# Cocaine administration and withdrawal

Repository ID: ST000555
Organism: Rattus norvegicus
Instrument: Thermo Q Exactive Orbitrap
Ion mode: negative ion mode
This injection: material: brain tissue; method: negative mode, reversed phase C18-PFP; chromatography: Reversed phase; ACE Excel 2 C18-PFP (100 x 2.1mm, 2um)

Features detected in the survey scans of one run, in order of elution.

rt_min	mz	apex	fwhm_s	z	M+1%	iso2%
0.56	233.0	1.1e5	2	1	12	5
0.59	171.0	3.0e5	3	-	-	-
0.59	269.0	2.9e5	2	1	3	-
0.59	117.0	2.8e5	2	1	7	-
0.59	356.9	2.6e5	2	1	8	-
0.59	259.0	2.0e5	3	1	15	11
0.59	366.8	2.0e5	2	-	-	-
0.59	147.0	1.6e5	3	-	-	-
0.59	133.0	8.4e4	2	-	-	-
0.59	560.1	4.1e4	2	-	-	-
0.60	97.0	8.9e5	2	-	-	-
0.60	145.0	8.6e5	2	-	-	-
0.60	292.9	5.7e5	2	-	-	-
0.60	397.9	2.5e5	2	-	-	-
0.60	101.0	2.4e5	2	-	-	-
0.60	390.7	1.7e5	2	-	-	-
0.60	399.1	1.6e5	2	-	-	-
0.60	495.7	1.2e5	2	1	27	-
0.60	242.9	1.1e5	2	-	-	-
0.60	174.0	8.6e4	2	-	-	-
0.60	454.9	7.8e4	2	-	-	-
0.60	131.1	5.5e4	2	-	-	-
0.60	464.6	5.1e4	2	-	-	-
0.60	472.0	4.6e4	2	-	-	-
0.60	488.6	4.4e4	1	-	-	-
0.60	199.1	4.1e4	2	-	-	-
0.60	300.0	3.4e5	2	1	9	-
0.60	175.1	5.1e4	2	-	-	-
0.60	573.9	4.6e4	3	-	-	-
0.60	475.8	4.3e4	3	-	-	-
0.60	770.5	4.0e4	2	-	-	-
0.61	238.0	2.2e5	2	1	4	4
0.61	157.0	1.3e5	2	1	8	14
0.61	280.1	8.5e4	2	-	-	-
0.61	430.9	8.3e4	3	-	-	-
0.61	421.0	6.7e4	2	1	22	-
0.61	355.8	4.4e4	2	-	-	-
0.61	659.9	4.4e4	2	1	45	-
0.62	333.1	2.1e6	2	1	10	3
0.62	146.0	1.0e6	2	-	-	-
0.62	140.0	4.7e5	2	1	3	-
0.62	258.0	3.3e5	2	-	-	-
0.62	323.1	1.3e5	2	-	-	-
0.62	281.1	1.0e5	2	-	-	-
0.62	427.0	7.5e4	2	-	-	-
0.62	518.9	7.2e4	4	1	28	-
0.62	561.9	6.9e4	2	1	29	-
0.62	287.0	6.7e4	2	-	-	-
0.62	102.0	6.5e4	2	-	-	-
0.62	604.8	5.4e4	1	-	-	-
0.62	193.1	5.1e4	2	-	-	-
0.62	656.7	4.3e4	2	-	-	-
0.62	440.8	4.2e4	2	-	-	-
0.62	132.1	4.0e4	2	-	-	-
0.62	666.9	4.0e4	2	-	-	-
0.62	244.0	6.4e5	2	-	-	-
0.62	469.9	1.3e5	2	1	13	-
0.62	463.9	8.9e4	2	-	-	-
0.62	329.0	8.9e4	2	1	25	-
0.62	358.9	6.3e4	2	-	-	-
0.62	515.8	4.4e4	2	-	-	-
0.62	980.8	4.3e4	1	-	-	-
0.62	839.8	4.1e4	2	-	-	-
0.63	195.0	2.5e6	2	1	8	2
0.63	218.1	2.4e5	2	1	12	-
0.63	390.9	2.1e5	2	1	16	-
0.63	220.0	7.7e4	2	-	-	-
0.63	565.1	7.2e4	2	-	-	-
0.63	378.0	5.9e4	2	-	-	-
0.63	711.9	5.7e4	2	-	-	-
0.63	154.0	4.5e4	2	-	-	-
0.64	165.1	1.6e5	2	-	-	-
0.64	135.0	1.3e5	2	-	-	-
0.64	271.1	5.1e4	2	-	-	-
0.64	342.1	4.4e4	4	-	-	-
0.64	217.1	4.0e4	5	-	-	-
0.65	606.1	2.1e5	2	1	24	18
0.65	628.0	7.5e4	2	1	34	-
0.65	131.0	5.9e4	3	-	-	-
0.65	291.9	5.5e4	3	-	-	-
0.65	208.0	5.1e4	3	-	-	-
0.66	124.0	4.4e5	3	1	11	6
0.66	244.9	2.5e5	2	1	12	9
0.66	88.0	1.0e5	3	-	-	-
0.66	236.0	9.5e4	2	-	-	-
0.66	366.7	7.7e4	2	-	-	-
0.66	228.9	7.4e4	2	-	-	-
0.66	361.0	7.1e4	4	-	-	-
0.66	104.1	7.0e4	3	-	-	-
0.66	335.9	6.9e4	2	-	-	-
0.66	320.0	5.5e4	3	-	-	-
0.66	223.9	4.9e4	3	-	-	-
0.66	419.9	4.1e4	2	-	-	-
0.66	214.1	9.9e5	2	1	8	3
0.66	145.0	5.2e5	3	-	-	-
0.66	304.0	7.2e4	2	-	-	-
0.66	260.8	7.2e4	3	-	-	-
0.66	267.0	6.6e4	5	-	-	-
0.66	282.9	6.2e4	2	-	-	-
0.66	488.8	6.2e4	2	1	34	-
0.66	311.1	5.9e4	2	1	31	-
0.66	388.8	5.9e4	2	-	-	-
0.66	382.9	5.2e4	3	-	-	-
0.66	183.0	5.1e4	3	-	-	-
0.67	118.0	1.9e5	2	-	-	-
0.67	332.2	1.7e5	2	-	-	-
0.67	318.1	1.6e5	3	1	14	-
0.67	393.8	1.2e5	3	1	37	23
0.67	401.0	1.2e5	3	-	-	-
0.67	298.0	1.0e5	3	1	32	-
0.67	305.1	8.8e4	3	1	30	-
0.67	331.2	6.6e4	3	-	-	-
0.67	402.1	6.3e4	1	-	-	-
0.68	179.0	2.6e6	2	1	7	1
0.68	325.1	2.4e5	3	1	19	8
0.68	365.4	2.4e5	3	-	-	-
0.68	161.0	2.0e5	3	1	8	8
0.68	101.0	1.2e5	4	-	-	-
0.68	184.1	1.1e5	2	-	-	-
0.68	286.1	9.6e4	2	-	-	-
0.68	117.0	8.2e4	4	-	-	-
0.68	262.9	5.8e4	3	-	-	-
0.68	358.2	5.6e4	3	-	-	-
0.68	225.0	5.5e4	2	-	-	-
0.68	441.9	5.4e4	3	-	-	-
0.68	105.1	5.3e4	2	-	-	-
0.68	403.1	4.9e4	3	-	-	-
0.68	317.4	4.4e4	2	-	-	-
0.68	270.0	4.4e4	3	-	-	-
0.68	400.3	4.1e4	4	-	-	-
0.68	310.1	4.0e4	3	-	-	-
0.69	186.1	9.2e5	2	1	9	3
0.69	366.1	5.5e5	2	1	19	7
0.69	359.0	3.5e5	3	1	18	-
0.69	185.1	3.5e5	3	-	-	-
0.69	89.0	3.3e5	3	1	11	-
0.69	373.0	2.1e5	3	1	21	-
0.69	119.0	1.8e5	3	-	-	-
0.69	113.0	1.0e5	3	1	11	12
0.69	404.0	1.0e5	3	1	34	-
0.69	372.1	1.0e5	3	-	-	-
0.69	143.0	9.5e4	2	-	-	-
0.69	435.9	9.2e4	2	1	27	-
0.69	396.9	9.1e4	2	1	37	-
0.69	278.9	7.3e4	3	-	-	-
0.69	232.1	6.3e4	3	-	-	-
0.69	93.0	6.0e4	2	-	-	-
0.69	443.0	5.4e4	2	1	43	-
0.69	92.1	5.3e4	2	-	-	-
0.69	381.0	5.2e4	2	-	-	-
0.69	389.1	4.6e4	1	-	-	-
0.69	149.0	4.4e4	3	-	-	-
0.69	268.0	4.2e4	3	-	-	-
0.69	130.0	4.2e4	2	-	-	-
0.69	252.0	4.0e4	3	-	-	-
0.69	344.0	6.6e5	2	1	16	13
0.69	351.0	4.2e5	2	1	17	23
0.69	350.2	9.3e4	2	-	-	-
0.69	222.1	5.6e4	3	-	-	-
0.70	164.0	5.1e5	2	1	9	11
0.70	308.1	1.7e5	2	-	-	-
0.70	87.0	1.5e5	2	-	-	-
0.71	128.0	4.5e5	1	1	7	-
0.71	385.1	2.5e5	2	1	14	-
0.71	376.1	2.4e5	1	1	16	11
0.71	349.1	1.7e5	1	-	-	-
0.71	315.1	1.3e5	1	-	-	-
0.71	347.0	6.9e4	3	-	-	-
0.71	357.0	8.4e4	2	-	-	-
0.71	543.9	6.4e4	1	-	-	-
0.71	540.7	6.0e4	2	1	31	-
0.72	167.0	5.0e6	2	1	7	1
0.72	335.0	2.3e6	2	1	12	3
0.72	173.1	3.2e5	2	1	9	-
0.72	669.9	8.9e4	3	-	-	-
0.72	502.1	6.3e4	3	-	-	-
0.72	676.0	6.1e4	2	-	-	-
0.72	844.3	5.3e4	2	-	-	-
0.72	708.2	4.3e4	3	-	-	-
0.72	670.5	1.2e5	2	1	35	-
0.72	676.5	6.8e4	2	-	-	-
0.73	91.0	2.4e6	2	1	3	-
0.73	135.0	4.8e5	2	1	5	5
0.73	154.1	3.0e5	3	1	10	-
0.73	387.9	1.1e5	3	-	-	-
0.73	183.1	5.5e4	2	-	-	-
0.73	321.9	4.8e4	2	-	-	-
0.74	509.0	3.8e5	3	1	22	-
0.74	515.1	1.4e5	3	1	23	-
0.75	340.9	6.0e5	3	1	12	3
0.75	683.0	2.7e5	2	1	24	7
0.75	496.1	1.1e5	3	1	26	6
0.75	221.1	4.3e4	3	-	-	-
0.75	114.0	3.1e5	2	1	7	-
0.76	562.0	8.2e4	2	1	13	-
0.76	375.1	4.0e4	2	-	-	-
0.77	166.0	2.0e5	2	-	-	-
0.77	386.9	9.7e4	3	-	-	-
0.77	158.0	7.2e4	2	1	17	9
0.80	253.1	1.2e6	2	1	10	5
0.80	507.0	1.4e5	2	1	18	-
0.81	427.0	9.6e4	2	1	17	4
0.82	173.1	1.4e5	2	-	-	-
0.83	677.1	1.0e5	2	1	36	6
0.84	549.0	5.3e4	4	1	25	7
0.85	503.1	1.0e6	4	1	20	5
0.86	389.2	1.6e5	2	1	17	4
0.87	116.0	1.9e5	2	1	7	1
0.90	179.0	1.4e5	2	1	10	-
0.91	151.0	2.8e5	2	1	8	1
0.91	304.1	1.7e5	2	1	14	8
0.92	235.0	6.1e4	2	1	13	7
0.94	665.1	7.4e5	2	1	25	8
0.94	382.2	5.3e4	2	1	17	-
0.97	196.1	1.0e5	2	1	15	3
0.99	415.2	1.3e5	4	1	18	4
1.01	665.1	6.1e5	3	1	25	7
1.01	283.1	7.6e4	2	1	14	4
1.02	201.1	6.6e4	4	1	11	-
1.02	867.1	4.8e4	3	1	34	15
1.05	181.0	1.5e5	2	1	10	-
1.05	363.0	6.8e4	2	1	20	-
1.07	192.0	2.2e5	2	1	11	4
1.08	148.0	1.4e5	3	1	10	-
1.08	303.0	6.3e4	3	1	14	-
1.08	151.0	5.7e5	2	1	8	5
1.09	979.1	1.4e5	1	1	41	15
1.10	349.2	6.4e4	2	1	16	4
1.10	357.1	4.0e4	3	1	19	12
1.13	122.0	6.0e4	2	1	8	-
1.13	165.0	5.1e4	4	1	10	-
1.14	183.0	9.5e4	4	-	-	-
1.15	827.1	1.1e6	5	1	32	9
1.24	963.0	4.8e4	2	1	44	17
1.24	168.0	8.4e4	2	1	12	-
1.24	135.0	6.5e4	2	1	8	-
1.29	989.2	1.3e6	4	1	40	13
1.31	223.0	1.6e5	2	1	14	2
1.32	242.0	8.8e4	2	-	-	-
1.38	236.1	1.0e5	2	1	12	2
1.38	737.3	1.0e5	2	1	23	-
1.38	385.2	5.2e4	2	1	13	-
1.39	818.4	3.8e5	2	1	30	-
1.39	130.0	2.8e5	2	1	6	-
1.39	344.2	4.7e4	2	1	16	5
1.39	899.4	4.2e5	2	1	22	5
1.40	980.5	3.1e5	2	1	29	5
1.40	318.1	1.8e5	1	1	13	7
1.40	278.1	1.6e5	2	1	14	4
1.40	557.1	1.0e5	2	1	20	4
1.40	401.2	4.3e4	2	1	29	6
1.42	194.1	4.3e4	2	1	24	-
1.42	521.9	1.1e5	2	1	21	8
1.42	438.0	7.3e4	2	1	20	16
1.43	243.0	1.4e6	2	1	11	2
1.43	487.0	6.2e5	2	1	21	6
1.43	111.0	4.3e5	2	-	-	-
1.43	289.0	4.3e4	2	1	22	-
1.44	133.0	9.1e5	2	1	8	-
1.44	393.1	1.2e5	2	1	18	10
1.44	377.1	6.8e4	2	1	17	-
1.44	220.1	5.1e4	3	1	12	-
1.44	386.2	4.4e4	1	1	20	10
1.44	130.1	5.4e5	2	1	8	-
1.44	329.1	4.1e4	2	1	25	10
1.45	462.0	9.9e4	2	1	23	-
1.46	281.1	5.0e4	3	1	12	-
1.46	218.1	1.4e6	2	1	10	-
1.46	437.0	3.8e5	2	1	18	4
1.47	257.1	6.7e4	2	1	9	-
1.47	232.1	5.4e4	2	1	13	10
1.48	204.1	7.4e4	2	1	13	-
1.48	501.2	5.0e4	2	1	32	-
1.49	384.2	8.0e4	2	1	18	-
1.49	247.1	1.2e5	2	1	11	6
1.51	443.2	2.5e5	2	1	26	7
1.51	243.2	4.5e4	2	1	24	-
1.52	283.1	2.9e5	1	1	11	7
1.52	314.2	7.6e4	2	1	16	-
1.55	811.1	4.2e4	1	1	29	8
1.56	405.2	2.5e5	2	1	18	4
1.56	673.1	1.5e5	1	1	30	7
1.57	267.1	3.7e6	2	1	12	2
1.57	534.9	6.7e5	2	1	21	5
1.57	802.8	4.5e5	2	1	32	9
1.57	275.1	1.9e5	2	1	13	4
1.57	135.0	4.4e4	2	1	6	-
1.57	542.9	4.0e4	2	1	38	-
1.59	429.2	1.6e5	2	1	22	4
1.59	697.0	1.1e5	2	1	31	9
1.59	283.1	1.6e5	3	-	-	-
1.60	380.2	1.7e5	2	1	18	4
1.61	284.1	5.7e4	2	1	14	10
1.61	282.1	1.0e6	2	-	-	-
1.61	565.1	9.9e4	2	1	21	-
1.61	412.1	8.1e4	2	1	27	9
1.61	848.0	8.0e4	2	1	44	9
1.62	203.0	7.1e4	2	1	24	11
1.62	259.2	4.4e4	2	1	13	3
1.65	251.1	7.6e4	2	1	12	-
1.66	344.0	6.7e4	2	1	21	7
1.68	437.3	4.5e4	2	1	21	8
1.69	157.1	5.6e4	2	1	11	-
1.69	176.1	5.4e4	4	1	14	3
1.71	395.1	5.7e4	2	1	16	10
1.71	371.2	4.0e4	2	1	21	-
1.72	369.2	9.5e4	2	1	16	-
1.72	314.1	4.6e4	2	1	22	-
1.73	238.0	7.7e4	2	1	17	-
1.77	416.2	9.6e4	2	1	20	10
1.77	279.1	7.5e4	2	1	24	-
1.78	267.1	1.9e5	2	1	12	7
1.78	426.2	5.2e4	2	-	-	-
1.81	292.1	5.5e5	2	1	13	2
1.81	585.1	4.7e5	2	1	25	6
1.81	369.1	8.0e4	2	-	-	-
1.82	584.4	5.4e4	3	-	-	-
1.82	607.3	4.3e4	2	1	29	-
1.83	395.2	1.4e5	1	1	16	-
1.84	233.0	8.1e5	2	1	10	6
1.86	296.1	7.6e4	2	1	18	-
1.87	352.1	8.5e4	2	1	20	9
1.89	411.1	5.0e4	2	1	22	-
1.90	453.2	6.6e4	2	1	26	7
1.93	172.1	1.1e6	2	1	10	1
1.93	345.1	4.2e4	2	1	30	6
1.94	171.2	7.8e4	2	-	-	-
1.94	549.2	5.2e4	2	1	35	24
1.94	245.2	4.3e4	2	1	14	-
1.95	368.1	1.3e5	2	1	31	6
1.96	164.0	6.4e5	2	1	10	1
1.96	274.1	4.5e5	2	1	13	6
1.96	434.2	6.2e4	2	1	26	-
1.97	217.0	2.3e5	2	1	9	6
1.99	222.0	7.1e4	2	1	13	-
2.02	680.3	4.6e4	3	1	44	11
2.03	345.1	9.2e4	2	1	20	7
2.05	313.1	5.6e4	2	1	16	-
2.06	173.0	4.0e4	2	-	-	-
2.06	331.1	4.7e4	2	1	22	4
2.07	518.2	3.4e5	2	1	25	6
2.07	258.1	2.3e5	2	1	12	6
2.07	777.1	8.3e4	2	1	34	12
2.07	235.1	6.8e4	2	1	14	-
2.07	754.1	4.1e4	2	1	30	-
2.07	337.1	4.0e4	2	1	21	14
2.10	309.2	5.3e4	3	1	32	-
2.12	363.1	1.5e5	2	1	17	8
2.12	188.0	2.9e5	2	1	10	2
2.12	326.1	1.9e5	3	1	16	-
2.12	514.9	8.8e4	2	1	25	4
2.15	683.0	6.8e4	2	1	50	14
2.15	518.3	5.3e4	2	-	-	-
2.16	712.3	7.4e4	3	-	-	-
2.16	353.3	5.4e4	2	1	25	-
2.16	356.1	1.6e6	2	1	15	4
2.16	712.9	8.2e5	1	1	28	8
2.16	564.2	9.9e4	2	-	-	-
2.17	564.9	4.9e5	2	1	34	9
2.17	207.3	3.3e5	2	-	-	-
2.17	722.1	1.6e5	2	1	46	-
2.17	564.0	8.3e4	2	-	-	-
2.17	439.3	7.2e4	2	1	25	9
2.17	395.1	7.1e4	2	1	34	8
2.17	608.3	4.3e4	2	1	22	16
2.18	208.1	3.2e6	2	1	14	2
2.18	417.1	8.7e5	2	1	21	5
2.18	365.1	4.9e5	2	1	20	6
2.18	416.2	2.8e5	2	-	-	-
2.18	573.9	2.5e5	2	1	27	11
2.18	648.3	8.1e4	2	1	44	28
2.18	731.2	4.7e4	2	1	40	17
2.19	412.1	3.6e5	2	1	29	6
2.19	272.1	1.6e5	2	1	16	6
2.19	411.2	8.8e4	2	-	-	-
2.19	549.1	8.2e4	2	1	38	-
2.19	434.3	4.2e4	2	1	20	15
2.20	203.1	2.2e6	2	1	13	1
2.20	544.1	1.8e5	2	1	27	8
2.20	568.9	8.0e4	2	1	38	10
2.20	427.2	6.4e4	2	1	32	-
2.20	407.0	8.5e5	2	1	23	3
2.20	429.2	9.2e4	2	1	26	8
2.20	633.3	8.9e4	2	1	56	27
2.20	839.2	5.4e4	2	-	-	-
2.21	241.1	7.1e4	2	1	17	7
2.21	222.0	6.8e4	2	1	12	-
2.22	258.1	5.8e4	2	1	19	-
2.22	420.2	4.6e4	2	1	17	12
2.25	356.1	1.7e5	2	1	19	-
2.25	416.2	4.8e4	2	1	38	-
2.29	249.1	2.1e5	2	1	14	3
2.29	499.0	6.4e4	2	1	24	10
2.29	176.0	1.6e5	2	1	10	2
2.32	194.0	2.6e5	2	1	12	2
2.38	122.0	4.9e4	2	1	12	-
2.39	389.1	2.0e5	2	1	20	10
2.42	269.1	7.5e4	2	1	15	7
2.44	260.1	4.0e4	2	-	-	-
2.51	380.1	4.1e4	2	1	19	-
